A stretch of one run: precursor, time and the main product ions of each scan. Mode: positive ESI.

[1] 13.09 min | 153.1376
top (70-100%)	153.1362
low (0-10%)	77.0347; 126.0589; 135.0680

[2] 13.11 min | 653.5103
top (70-100%)	651.4913; 653.5100
mid (10-30%)	650.4998
low (0-10%)	164.9162; 175.1348; 179.1054; 308.2582; 344.2300; 346.2441; 611.4307; 633.5275; 637.5100; 638.5248; 651.4164

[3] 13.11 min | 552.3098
top (70-100%)	142.9375
high (30-70%)	511.2832
mid (10-30%)	266.2776; 512.2822; 531.5240; 532.5136; 538.5197; 549.3675; 549.4415; 550.4533; 550.6176
low (0-10%)	106.0644; 550.5595; 550.5786

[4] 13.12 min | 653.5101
top (70-100%)	651.4952; 653.5117
mid (10-30%)	650.4849
low (0-10%)	112.9230; 121.1021; 162.9062; 210.0808; 282.8500; 344.2322; 346.2472; 347.2572; 369.3549; 413.2986; 651.5597

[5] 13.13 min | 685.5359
top (70-100%)	685.5363
high (30-70%)	683.5208
mid (10-30%)	101.0693; 682.5128
low (0-10%)	147.1094; 169.1566; 221.1857; 345.2414; 492.3328; 543.4217; 625.4411; 649.4708; 681.5138; 682.4390

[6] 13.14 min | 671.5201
top (70-100%)	671.5240
high (30-70%)	669.5062
low (0-10%)	121.1002; 263.1607; 289.1863; 346.2501; 361.2315; 363.2569; 630.4703; 668.0811; 668.4948; 668.5698; 669.2518; 669.4310

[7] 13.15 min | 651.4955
top (70-100%)	651.4901
high (30-70%)	649.4771
mid (10-30%)	145.0585; 344.2344; 637.5035; 648.4445; 648.5230
low (0-10%)	233.1445; 303.1888; 308.2556; 308.2817; 342.2211; 345.2335; 346.2556

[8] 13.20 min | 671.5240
top (70-100%)	671.5191
high (30-70%)	669.5099
low (0-10%)	135.0970; 275.1671; 362.2415; 363.2732; 629.4422; 632.4608; 635.5095; 655.5302; 668.5046; 668.5552; 669.4272; 669.9578

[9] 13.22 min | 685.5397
top (70-100%)	683.5217; 685.5377
mid (10-30%)	682.5153; 683.4464
low (0-10%)	101.0684; 191.1437; 201.1639; 252.1734; 312.2678; 322.1984; 650.4916; 651.4849; 682.4563; 683.6487

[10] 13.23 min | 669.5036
top (70-100%)	669.5070
mid (10-30%)	667.4918
low (0-10%)	171.0352; 257.1906; 303.1566; 322.1808; 345.2423; 385.3065; 533.4774; 598.7825; 603.4366; 629.4376; 630.4372; 666.5269

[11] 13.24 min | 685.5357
top (70-100%)	683.5228; 685.5364
mid (10-30%)	682.5272
low (0-10%)	106.0617; 178.1700; 233.1777; 311.1586; 372.0513; 406.3005; 620.4449; 627.4548; 649.4703; 651.4914; 683.6061

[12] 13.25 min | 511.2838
top (70-100%)	142.9370
high (30-70%)	511.2780
mid (10-30%)	160.9461
low (0-10%)	121.0078; 142.9100; 144.9302; 182.0111; 282.2783; 315.2732; 344.9221; 371.3565; 441.2045; 508.3186; 509.2445

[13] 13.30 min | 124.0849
top (70-100%)	124.0849
low (0-10%)	83.0584; 121.9604

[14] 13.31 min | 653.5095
top (70-100%)	653.5109
high (30-70%)	651.4982
mid (10-30%)	346.2460; 650.4928
low (0-10%)	219.1298; 227.1937; 299.1379; 328.2350; 330.2491; 337.3209; 343.2364; 357.2852; 508.4135; 651.4164

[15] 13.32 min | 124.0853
top (70-100%)	124.0847
low (0-10%)	84.0406; 105.9507; 115.9580; 121.9601

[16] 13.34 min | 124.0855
top (70-100%)	124.0858
low (0-10%)	82.9387; 84.0421

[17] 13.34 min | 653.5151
top (70-100%)	653.5121
high (30-70%)	651.4944
low (0-10%)	179.1045; 219.1375; 247.1334; 259.2085; 344.2286; 346.2484; 348.2592; 358.2346; 515.4558; 615.5323; 650.4167; 650.4878

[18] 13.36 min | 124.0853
top (70-100%)	124.0851
low (0-10%)	83.0562; 100.9452

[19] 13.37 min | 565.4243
top (70-100%)	565.4241
high (30-70%)	258.1559; 264.2661
mid (10-30%)	173.0930; 265.2589; 330.2519; 405.3706; 544.5103; 545.5128
low (0-10%)	259.1621; 282.2790; 406.3820; 547.5074; 563.4669

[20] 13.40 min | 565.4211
top (70-100%)	565.4230
mid (10-30%)	173.0943; 258.1550; 264.2712; 330.2495
low (0-10%)	124.1202; 259.1570; 265.2560; 282.2756; 405.3735; 544.5070; 545.4879; 547.5119; 562.4581

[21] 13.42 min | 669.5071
top (70-100%)	669.5098
mid (10-30%)	667.4843
low (0-10%)	97.0983; 307.2544; 332.2078; 575.5273; 606.4662; 629.4559; 630.4519; 635.4425; 651.5094; 652.5060; 667.4143; 667.5684

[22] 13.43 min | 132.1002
top (70-100%)	121.9644
high (30-70%)	132.0968
mid (10-30%)	86.0932
low (0-10%)	87.0964; 97.0090; 97.9991; 103.9528; 122.0165; 123.9602; 124.0376

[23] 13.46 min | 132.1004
top (70-100%)	121.9640
high (30-70%)	132.0987
mid (10-30%)	86.0937
low (0-10%)	88.0011; 90.0521; 113.9089; 120.9607; 122.9670; 123.9599

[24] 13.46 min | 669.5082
top (70-100%)	669.5060
low (0-10%)	123.1109; 199.0282; 275.1583; 278.2227; 548.5399; 629.4513; 633.4839; 635.5066; 666.4123; 666.5312; 667.4449; 667.5036; 667.7722

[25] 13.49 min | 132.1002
top (70-100%)	121.9645
high (30-70%)	132.0999
low (0-10%)	86.0947; 98.0060; 101.0106; 106.0110; 112.0161

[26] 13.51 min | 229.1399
top (70-100%)	229.1387
mid (10-30%)	119.9713
low (0-10%)	97.1051; 118.9632; 119.9545; 120.9755; 145.9427; 163.9571; 167.0729; 181.9662; 186.9767; 189.1150; 194.8479; 212.0796

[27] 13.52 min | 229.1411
top (70-100%)	229.1398
mid (10-30%)	163.9591; 184.8935
low (0-10%)	101.0575; 145.9504; 150.0658; 171.0524; 182.9633; 186.9542; 186.9760; 190.0957; 190.8976

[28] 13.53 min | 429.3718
top (70-100%)	429.3760
high (30-70%)	165.0876
mid (10-30%)	159.1153; 163.1103; 177.0866; 187.1080; 191.1053; 219.1305; 289.2158; 427.2941
low (0-10%)	112.0249; 159.0921; 189.1357; 327.1941

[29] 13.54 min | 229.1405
top (70-100%)	229.1405
mid (10-30%)	181.9779
low (0-10%)	90.9734; 119.9396; 119.9557; 120.9800; 145.9574; 163.9675; 184.8959; 186.9856; 211.1237

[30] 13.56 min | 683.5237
top (70-100%)	683.5212
low (0-10%)	101.0671; 217.0690; 281.1549; 445.3678; 483.4098; 629.4291; 647.4778; 649.4635; 680.5383; 680.6962; 681.4724; 681.5117; 681.5486

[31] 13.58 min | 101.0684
top (70-100%)	101.0676
mid (10-30%)	84.2217

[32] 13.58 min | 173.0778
top (70-100%)	173.0754
high (30-70%)	130.0617
low (0-10%)	151.9419; 155.0557; 159.8351

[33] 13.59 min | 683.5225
top (70-100%)	683.5261
mid (10-30%)	681.4910
low (0-10%)	111.1142; 204.0767; 263.1666; 284.2843; 351.9380; 545.4207; 609.4792; 643.4528; 653.5457; 680.5325; 681.4058; 681.5762

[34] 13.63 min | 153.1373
top (70-100%)	153.1366
low (0-10%)	110.0566; 124.0924; 125.0577; 125.1057

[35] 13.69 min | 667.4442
top (70-100%)	631.4653
high (30-70%)	632.4684
mid (10-30%)	80.9454; 324.2021
low (0-10%)	101.0715; 267.1360; 609.4879; 610.4871; 631.3955; 646.5453; 664.5300; 665.5062; 665.5692; 667.4347

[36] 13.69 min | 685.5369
top (70-100%)	685.5439
high (30-70%)	683.5175
mid (10-30%)	169.0455; 282.2894; 631.4721; 664.6301; 682.5411; 682.6392; 683.6444
low (0-10%)	101.0663; 264.2664; 299.2606; 300.2782; 665.6470

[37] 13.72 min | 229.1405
top (70-100%)	229.1411
low (0-10%)	91.0656; 91.1092; 118.9715; 141.0657; 148.0903; 163.9634; 164.9678; 186.9843; 187.0907; 188.0470; 190.1317; 211.1277

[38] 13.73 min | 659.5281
top (70-100%)	659.5204
high (30-70%)	656.5296; 657.5381
mid (10-30%)	655.5234; 656.6168
low (0-10%)	124.9428; 261.2185; 282.2836; 300.2910; 324.2005; 525.4575; 571.5120; 656.4029; 657.6233

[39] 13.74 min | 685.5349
top (70-100%)	685.5358
high (30-70%)	683.5226
mid (10-30%)	682.6327
low (0-10%)	101.0697; 263.1591; 264.2663; 282.2802; 586.4462; 631.4669; 647.3690; 664.6194; 682.4781; 683.4102; 683.6302

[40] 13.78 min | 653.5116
top (70-100%)	653.5117
mid (10-30%)	651.4985
low (0-10%)	189.1248; 233.1512; 247.1662; 275.1655; 307.2633; 330.2558; 344.2331; 345.2388; 346.2489; 348.2579; 589.4598; 609.4243

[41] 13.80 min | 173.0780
top (70-100%)	173.0798
mid (10-30%)	169.9545
low (0-10%)	133.9269; 160.0771

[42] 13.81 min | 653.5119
top (70-100%)	653.5125
mid (10-30%)	651.4982
low (0-10%)	247.1651; 259.2031; 307.2641; 330.2512; 331.2580; 344.2328; 345.2393; 346.2490; 347.2526; 348.2689; 609.4193; 638.6094

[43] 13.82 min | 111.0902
top (70-100%)	97.0080
high (30-70%)	88.0014; 98.0048; 106.0121
mid (10-30%)	100.0106; 107.0090; 111.0878
low (0-10%)	97.0580; 97.0936; 99.0040; 101.0099; 102.9502; 106.0785; 109.0199

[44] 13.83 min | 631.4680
top (70-100%)	631.4709
mid (10-30%)	267.1317; 324.2047; 325.2053; 628.5042; 629.5089
low (0-10%)	174.0639; 253.1170; 560.4939; 615.5417; 629.0984; 629.4156; 629.7531; 629.7879

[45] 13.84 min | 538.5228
top (70-100%)	264.2682
high (30-70%)	520.5084
mid (10-30%)	265.2722
low (0-10%)	121.0975; 252.2669; 262.1095; 282.2807; 283.2830; 318.1937; 327.2043; 489.8059; 502.4944; 521.5054; 522.5142

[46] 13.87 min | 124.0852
top (70-100%)	124.0852
low (0-10%)	83.0542; 97.0789; 106.0631; 121.9656

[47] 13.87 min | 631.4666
top (70-100%)	631.4671
high (30-70%)	629.5133
mid (10-30%)	267.1322; 324.2066; 628.5024
low (0-10%)	109.0970; 137.1306; 227.0991; 268.1337; 531.4523; 560.5071; 628.7653; 629.1002; 629.4310

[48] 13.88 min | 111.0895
top (70-100%)	111.0894
high (30-70%)	97.0064; 100.0160; 106.0109

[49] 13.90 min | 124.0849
top (70-100%)	124.0846
low (0-10%)	120.9383

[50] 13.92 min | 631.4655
top (70-100%)	631.4672
high (30-70%)	629.5070
mid (10-30%)	324.2031; 628.5000
low (0-10%)	131.0038; 267.1319; 307.2614; 417.3634; 561.5031; 563.4373; 628.0766; 628.7611; 629.0914; 629.4584

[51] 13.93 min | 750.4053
top (70-100%)	709.3785
high (30-70%)	710.3798; 711.3785
mid (10-30%)	712.3716
low (0-10%)	633.4795; 653.3169; 683.4950; 685.5357; 693.3490; 694.3475; 695.3698; 710.3235; 747.5426; 750.4127

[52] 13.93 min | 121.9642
top (70-100%)	121.9642
low (0-10%)	80.9243

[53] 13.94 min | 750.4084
top (70-100%)	709.3821
high (30-70%)	710.3862; 711.3809
mid (10-30%)	712.3906
low (0-10%)	489.1825; 521.2227; 631.4580; 685.5387; 693.3536; 695.3523; 711.2999; 713.3806; 747.5474; 750.4082

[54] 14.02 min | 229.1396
top (70-100%)	229.1402
mid (10-30%)	211.1299
low (0-10%)	80.9468; 148.0860; 163.9677; 181.9754; 198.1274; 200.9728

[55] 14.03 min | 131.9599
top (70-100%)	121.9634
mid (10-30%)	83.9946; 120.0181
low (0-10%)	86.0917; 103.9522; 123.9610

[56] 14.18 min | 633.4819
top (70-100%)	633.4839
high (30-70%)	631.5287
mid (10-30%)	630.5111; 631.4657
low (0-10%)	203.1789; 254.1215; 307.2579; 326.2328; 328.2325; 371.3365; 565.4650; 566.4488; 585.4943; 613.5277

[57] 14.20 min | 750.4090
top (70-100%)	709.3799
high (30-70%)	710.3807; 711.3833
mid (10-30%)	693.3568; 712.3821
low (0-10%)	679.5378; 681.5482; 685.5446; 687.5599; 694.3572; 746.5295; 746.8549; 748.4256; 750.4104

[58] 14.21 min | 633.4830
top (70-100%)	633.4819
high (30-70%)	631.4786; 631.5265
mid (10-30%)	565.4532; 615.5439; 630.5021
low (0-10%)	223.1370; 273.2690; 281.2545; 322.1860; 614.5414; 629.5153; 630.7238; 631.4086

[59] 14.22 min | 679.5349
top (70-100%)	679.5321
low (0-10%)	98.0720; 137.1297; 194.0150; 323.9117; 344.2320; 372.2632; 381.3148; 538.5035; 608.4805; 611.5052; 613.5071; 676.5490; 677.5112

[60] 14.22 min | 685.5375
top (70-100%)	685.5420
high (30-70%)	682.5482
mid (10-30%)	101.0672; 667.4736; 667.7963; 682.4706; 683.5085; 683.5507
low (0-10%)	156.0383; 617.4832; 619.5290; 620.5436; 672.8998; 681.5367

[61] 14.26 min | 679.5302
top (70-100%)	679.5288
mid (10-30%)	344.2347; 631.4089; 677.4340; 677.5058
low (0-10%)	195.1458; 344.2755; 366.3156; 608.4630; 613.4851; 614.5036; 660.4462; 676.4568; 676.5500

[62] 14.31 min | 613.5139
top (70-100%)	613.5202
high (30-70%)	611.5010
mid (10-30%)	610.4819
low (0-10%)	101.0680; 161.1336; 251.1401; 310.2176; 310.2409; 341.3134; 377.0482; 532.5498; 569.4893; 611.3928; 611.9088

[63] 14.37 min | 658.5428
top (70-100%)	655.5255
high (30-70%)	656.5280
mid (10-30%)	658.5474
low (0-10%)	324.2021; 589.4569; 591.4716; 592.4718; 655.3448; 655.5981

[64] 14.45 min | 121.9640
top (70-100%)	121.9636
low (0-10%)	103.9519

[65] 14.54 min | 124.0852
top (70-100%)	124.0852
low (0-10%)	83.0602; 107.0561; 108.1487

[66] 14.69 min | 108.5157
top (70-100%)	87.0016; 98.0102
high (30-70%)	77.9963; 86.0044; 87.9992; 96.0071
mid (10-30%)	82.9934; 86.1034; 87.0510; 88.9910; 95.0107
low (0-10%)	89.0073; 97.9498; 106.0079

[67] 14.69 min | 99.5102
top (70-100%)	97.0069
high (30-70%)	87.0019; 88.0021
mid (10-30%)	88.9995; 96.0082; 98.0050
low (0-10%)	78.9994; 86.9667; 92.9434

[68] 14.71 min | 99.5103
top (70-100%)	87.0019
high (30-70%)	96.0069; 97.0077
mid (10-30%)	77.9959; 88.0008; 98.0045
low (0-10%)	74.9322; 78.9946; 88.9958; 90.9452; 93.0016; 94.9387

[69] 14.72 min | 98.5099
top (70-100%)	87.0021; 96.0071
high (30-70%)	77.9962; 88.0028; 97.0073
mid (10-30%)	78.9971
low (0-10%)	87.1132; 88.0201; 90.9487; 91.0075; 93.0004; 95.0070; 95.0297

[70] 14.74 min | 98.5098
top (70-100%)	87.0007; 96.0063
high (30-70%)	97.0075
mid (10-30%)	86.0057; 88.0017
low (0-10%)	77.9964; 78.9974; 82.0616; 82.9941; 87.0418; 88.9999; 90.9440; 95.0088; 96.9806

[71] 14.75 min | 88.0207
top (70-100%)	86.0052
mid (10-30%)	74.9323; 77.9971; 82.9406

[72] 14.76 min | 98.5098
top (70-100%)	87.0018
high (30-70%)	96.0065
mid (10-30%)	77.9964; 97.0087
low (0-10%)	78.9995; 87.9998; 88.0215; 88.9941; 90.0039; 90.9455; 92.8599; 95.0080; 95.0296; 96.0908

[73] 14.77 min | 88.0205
top (70-100%)	77.9952; 86.0036
mid (10-30%)	86.0239

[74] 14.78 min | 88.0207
top (70-100%)	77.9969; 86.0047
mid (10-30%)	85.0065

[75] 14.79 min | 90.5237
top (70-100%)	87.0015
low (0-10%)	77.9947; 88.0003; 88.0205

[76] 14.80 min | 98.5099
top (70-100%)	87.0019; 96.0070
mid (10-30%)	97.0072
low (0-10%)	77.9953; 82.9952; 86.0031; 86.8773; 86.9553; 87.0376; 88.0049; 90.0049; 90.9441; 95.0092; 95.9691

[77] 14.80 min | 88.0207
top (70-100%)	86.0029
high (30-70%)	77.9909
low (0-10%)	81.9967

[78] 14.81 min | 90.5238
top (70-100%)	87.0017
low (0-10%)	77.9960; 79.0162; 88.0021; 88.0214

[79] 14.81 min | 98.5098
top (70-100%)	87.0007; 96.0074
mid (10-30%)	77.9964
low (0-10%)	78.9952; 82.9931; 87.0814; 87.1127; 88.0000; 90.9446; 95.0931; 96.0957; 97.0079

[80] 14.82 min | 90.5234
top (70-100%)	87.0015
low (0-10%)	77.9961; 79.0155; 88.0019; 88.0193

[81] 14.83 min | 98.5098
top (70-100%)	87.0020; 96.0070
mid (10-30%)	86.0036; 90.9444
low (0-10%)	77.9964; 79.0028; 88.0043; 89.0050; 89.9621; 95.0083; 96.9910; 97.0074

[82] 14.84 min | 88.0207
top (70-100%)	86.0052
mid (10-30%)	77.9968

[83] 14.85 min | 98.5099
top (70-100%)	87.0014; 96.0070
mid (10-30%)	77.9951
low (0-10%)	86.0051; 86.9809; 87.0889; 90.9469; 95.0111; 97.0072

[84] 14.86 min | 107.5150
top (70-100%)	93.0181
high (30-70%)	77.9968; 86.0039; 102.0244
mid (10-30%)	81.9979; 84.0101; 92.9910; 95.0014; 97.9486; 104.0321
low (0-10%)	87.0008; 96.0054

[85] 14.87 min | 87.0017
top (70-100%)	75.0084; 76.9982
high (30-70%)	82.9770; 84.0112

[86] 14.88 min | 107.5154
top (70-100%)	86.0029; 88.9512; 93.0183
high (30-70%)	95.0078; 96.0073; 105.0321
mid (10-30%)	75.0052; 76.9983; 82.9744; 84.0377

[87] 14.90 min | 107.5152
top (70-100%)	93.0187
mid (10-30%)	85.9850; 86.0022; 87.0000; 88.0036; 95.0082; 104.0160
low (0-10%)	75.0062; 76.9974; 84.0120; 89.9368; 100.9946; 104.9650

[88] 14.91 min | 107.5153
top (70-100%)	93.0180
high (30-70%)	86.0044; 95.0090
mid (10-30%)	82.9803; 87.0018; 96.0088; 102.0107
low (0-10%)	88.9509; 93.0539; 97.9498; 104.9999

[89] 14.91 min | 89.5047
top (70-100%)	87.0016
low (0-10%)	77.9962; 82.9935; 86.0044

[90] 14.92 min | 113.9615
top (70-100%)	113.9614
high (30-70%)	90.9446
low (0-10%)	89.9579; 99.0047; 100.9405; 103.0097; 108.9561; 111.9928

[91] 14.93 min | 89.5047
top (70-100%)	87.0013
mid (10-30%)	86.0034
low (0-10%)	76.9995; 77.9954

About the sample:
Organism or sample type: Mus musculus
Instrument: maXis
Extract: ethanol-water (9:1)
Strain: C57Bl/6
Genotype: Iga knockout
Method: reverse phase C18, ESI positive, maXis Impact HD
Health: NASH, HCC, no IgA
Material: feces
Antibiotics: none
Time: 11 months
Treatment: high-fat diet
Dataset: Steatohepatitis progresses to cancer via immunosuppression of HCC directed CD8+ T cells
